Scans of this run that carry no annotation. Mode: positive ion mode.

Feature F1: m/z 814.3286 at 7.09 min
57.9876(4)
111.0449(6)
131.0492(100)
132.0524(10)
139.8534(6)
259.0961(40)
529.7244(7)
639.1508(6)
728.1576(6)
747.2771(6)
747.3926(8)

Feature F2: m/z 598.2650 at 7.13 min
73.0654(24)
129.1270(2)
131.0494(3)
162.0549(100)
163.0388(5)
309.0962(5)
470.1413(17)

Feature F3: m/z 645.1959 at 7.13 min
90.0978(1)
111.0443(1)
123.0805(1)
131.0491(6)
147.0438(3)
249.1757(1)
333.0938(11)
420.7351(1)
459.1631(3)
475.1660(1)
481.1451(3)
497.1413(3)
571.2157(8)
613.2175(2)
645.1924(100)

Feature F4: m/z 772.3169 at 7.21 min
111.0443(6)
131.0492(100)
133.0648(33)
185.0599(2)
259.0963(81)
407.1478(6)

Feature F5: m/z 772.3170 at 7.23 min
111.0443(5)
131.0492(100)
133.0648(33)
259.0964(80)
407.1471(7)

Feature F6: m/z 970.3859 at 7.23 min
83.0499(3)
108.9664(3)
131.0492(100)
147.0436(4)
162.0549(54)
165.0549(5)
277.1083(28)
349.9604(3)
377.2338(4)
438.1546(20)
747.7419(4)

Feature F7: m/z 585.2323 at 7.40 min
131.0492(5)
147.0440(23)
235.0575(3)
275.0909(4)
511.1574(100)
585.2304(40)

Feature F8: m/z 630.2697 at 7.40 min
91.0547(3)
119.0493(6)
121.0648(5)
131.0492(8)
137.0597(32)
162.0548(100)
193.1224(3)
277.1073(4)
333.0936(3)
334.0975(3)
438.1545(37)
454.1492(5)
482.1497(2)
612.1924(5)

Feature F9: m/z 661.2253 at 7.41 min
111.0440(4)
131.0487(20)
197.9510(3)
281.0791(3)
365.1205(17)
469.5743(3)
520.0955(3)
580.8480(3)
594.1484(3)
599.1873(3)
629.1969(40)
661.2247(100)

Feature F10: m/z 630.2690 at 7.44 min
103.0546(4)
121.0649(30)
131.0492(5)
147.0439(6)
162.0548(100)
275.0910(2)
293.1017(8)
333.0946(4)
334.0966(4)
338.1738(2)
454.1494(36)
612.1924(6)

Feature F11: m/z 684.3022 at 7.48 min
83.0497(4)
111.0445(8)
131.0492(100)
132.0528(4)
191.0704(46)
259.0967(62)
277.9146(4)
312.6732(3)
328.9548(4)
337.1266(9)
371.2334(3)
381.8941(3)
407.1513(8)
503.2910(4)
673.9465(5)

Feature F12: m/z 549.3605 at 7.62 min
59.0498(3)
131.0497(2)
131.1067(5)
163.0724(29)
177.0882(96)
179.1039(8)
193.1194(11)
207.0987(100)
209.1147(10)
223.1300(49)
239.1247(21)
251.1259(4)
253.1404(79)
255.1561(3)
269.1356(14)
283.1512(10)
299.1819(2)
315.1770(13)
325.1982(3)
369.2253(4)

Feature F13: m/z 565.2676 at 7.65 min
103.0543(3)
129.1274(11)
131.0492(95)
161.0470(100)
259.0961(6)
277.1068(18)
282.2782(2)
289.1667(7)
299.3069(2)
310.3089(3)

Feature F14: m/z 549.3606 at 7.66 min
59.0498(4)
82.9267(2)
131.1068(5)
163.0726(37)
177.0882(99)
179.1041(12)
193.1201(10)
207.0988(100)
209.1149(10)
223.1302(51)
227.0398(3)
239.1249(26)
251.1234(3)
253.1404(59)
255.1571(4)
269.1351(16)
283.1507(13)
285.1652(4)
297.9015(3)
315.1769(9)
325.1987(3)
369.2240(5)

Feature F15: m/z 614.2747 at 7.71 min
81.0704(3)
95.0861(3)
103.0544(3)
121.0649(37)
131.0493(12)
162.0549(100)
191.0695(2)
261.2215(2)
262.2245(2)
277.1071(4)
335.2578(3)
337.2726(2)
438.1545(21)
596.4723(3)

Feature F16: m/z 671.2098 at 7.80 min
67.0548(3)
79.0547(3)
81.0704(5)
82.9212(3)
83.0497(6)
108.9659(3)
111.0442(17)
119.0496(5)
131.0492(100)
165.0540(4)
177.0573(3)
183.0653(4)
193.0480(5)
238.2345(3)
359.1097(9)
470.3767(5)
497.1431(6)
589.2040(5)
597.2279(10)
629.5322(3)
630.2781(8)
671.2058(57)

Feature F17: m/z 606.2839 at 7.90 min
459.2174(11)
460.2242(1)
505.2616(2)
519.2384(8)
531.2381(1)
546.2614(5)
547.2700(14)
563.2653(1)
574.2564(5)
578.2926(1)
591.2597(3)
606.2831(100)

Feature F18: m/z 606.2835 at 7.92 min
459.2171(11)
460.2245(1)
505.2621(2)
519.2382(9)
531.2383(1)
546.2610(5)
547.2698(15)
563.2657(1)
574.2566(6)
578.2913(1)
591.2593(3)
606.2831(100)

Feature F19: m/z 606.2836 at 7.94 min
459.2175(11)
460.2235(1)
505.2591(2)
519.2382(8)
531.2371(1)
546.2612(5)
547.2699(14)
563.2678(1)
574.2570(6)
578.2945(1)
591.2606(3)
606.2832(100)

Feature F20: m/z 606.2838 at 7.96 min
459.2174(11)
460.2260(1)
505.2615(2)
519.2382(8)
531.2382(1)
546.2618(5)
547.2700(14)
563.2654(1)
574.2565(6)
578.2910(1)
591.2602(3)
606.2831(100)

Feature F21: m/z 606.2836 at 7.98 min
459.2173(11)
460.2232(1)
505.2632(2)
519.2377(9)
531.2384(1)
546.2609(5)
547.2698(14)
563.2662(1)
574.2568(6)
578.2891(1)
591.2593(3)
606.2830(100)

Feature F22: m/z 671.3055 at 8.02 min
83.0493(2)
111.0441(2)
119.0492(2)
131.0491(11)
137.0599(3)
139.0391(2)
165.0549(5)
221.1174(2)
289.0686(3)
359.1134(2)
381.1876(3)
389.1580(4)
463.2302(35)
463.2958(2)
470.3711(3)
497.1428(2)
523.2506(6)
597.2339(3)
611.2753(2)
630.2755(18)
653.6201(2)
671.3030(100)

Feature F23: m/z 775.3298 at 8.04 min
131.0491(1)
137.0596(1)
147.0440(3)
165.0544(2)
177.0882(1)
184.0732(2)
193.1203(1)
289.0680(1)
381.1869(1)
389.1571(1)
463.1367(1)
463.2297(20)
497.3086(4)
519.2911(3)
611.2831(1)
627.2762(3)
701.2578(2)
775.3290(100)

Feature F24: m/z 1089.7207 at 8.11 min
82.9191(1)
95.0858(1)
260.2812(1)
333.2038(3)
346.8941(1)
486.9046(1)
511.8536(1)
519.8361(1)
627.1378(1)
667.4482(1)
779.5070(10)
786.0134(1)
811.4991(11)
940.8279(1)
962.6222(1)
991.6413(1)
1043.6692(1)
1071.7081(2)
1089.7207(100)

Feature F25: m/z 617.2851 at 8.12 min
59.0499(4)
131.1067(4)
141.0884(1)
146.9816(4)
177.0289(2)
177.0883(53)
179.1043(1)
193.1196(39)
207.0988(11)
221.0547(3)
223.1301(45)
251.1248(1)
253.1406(11)
269.1720(5)
277.1173(17)
381.1673(1)
443.1239(4)
461.1345(1)
499.1871(3)
517.1958(5)
561.2217(4)
617.2845(100)

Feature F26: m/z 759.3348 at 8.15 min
54.8946(1)
111.0443(3)
131.0493(20)
165.0555(2)
184.0733(46)
185.0765(5)
186.0782(2)
194.1049(2)
259.0962(2)
281.0793(4)
353.1942(3)
429.1312(2)
447.1408(10)
450.6950(2)
537.2170(2)
585.1760(6)
611.2855(2)
613.1312(2)
635.9308(2)
674.1463(2)
685.2658(6)
759.3381(100)

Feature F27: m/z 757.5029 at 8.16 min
86.0966(2)
184.0733(88)
185.0771(12)
639.4069(7)
757.5027(100)

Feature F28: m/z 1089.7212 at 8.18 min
81.0695(1)
95.1265(1)
162.8392(1)
291.8654(1)
333.2036(3)
337.8385(1)
538.9748(1)
779.5079(11)
811.4958(10)
907.5776(1)
991.6472(1)
1003.6479(2)
1043.6776(2)
1071.7120(1)
1089.7206(100)

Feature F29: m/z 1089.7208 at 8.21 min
81.0704(1)
333.2035(3)
417.2482(1)
503.2959(1)
747.5090(2)
775.3691(1)
779.5044(12)
781.5168(1)
811.4943(10)
991.6598(1)
1003.6426(1)
1071.7167(1)
1089.7201(100)

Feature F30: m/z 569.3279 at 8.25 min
423.2325(100)
509.3059(23)
541.3281(2)
569.3261(86)

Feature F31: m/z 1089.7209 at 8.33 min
91.9547(1)
201.2462(1)
242.8877(1)
333.2033(2)
509.7459(1)
779.5076(12)
811.4969(11)
907.5823(1)
962.6453(1)
979.2161(1)
1003.6527(1)
1043.6808(1)
1071.7000(1)
1089.7196(100)

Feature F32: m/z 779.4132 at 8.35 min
66.0870(3)
121.9912(3)
124.8844(3)
146.9830(4)
184.0731(24)
185.0759(5)
288.8998(4)
422.8425(4)
492.7726(4)
596.4826(4)
631.2838(7)
717.3604(13)
779.4035(100)

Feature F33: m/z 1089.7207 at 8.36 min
82.9195(1)
265.8438(1)
333.2034(2)
436.1174(1)
746.3405(1)
779.5044(11)
781.5074(1)
811.4943(10)
826.1874(1)
961.6313(1)
1003.6351(1)
1043.6802(1)
1071.7012(2)
1089.7192(100)

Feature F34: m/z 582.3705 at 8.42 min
71.0861(2)
327.0775(3)
397.1559(12)
467.2344(30)
537.3127(100)

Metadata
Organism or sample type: Veronicastrum virginicum
Instrument: Orbitrap Fusion
Setting: botanical garden, adult live plants
Material: flower
Dataset: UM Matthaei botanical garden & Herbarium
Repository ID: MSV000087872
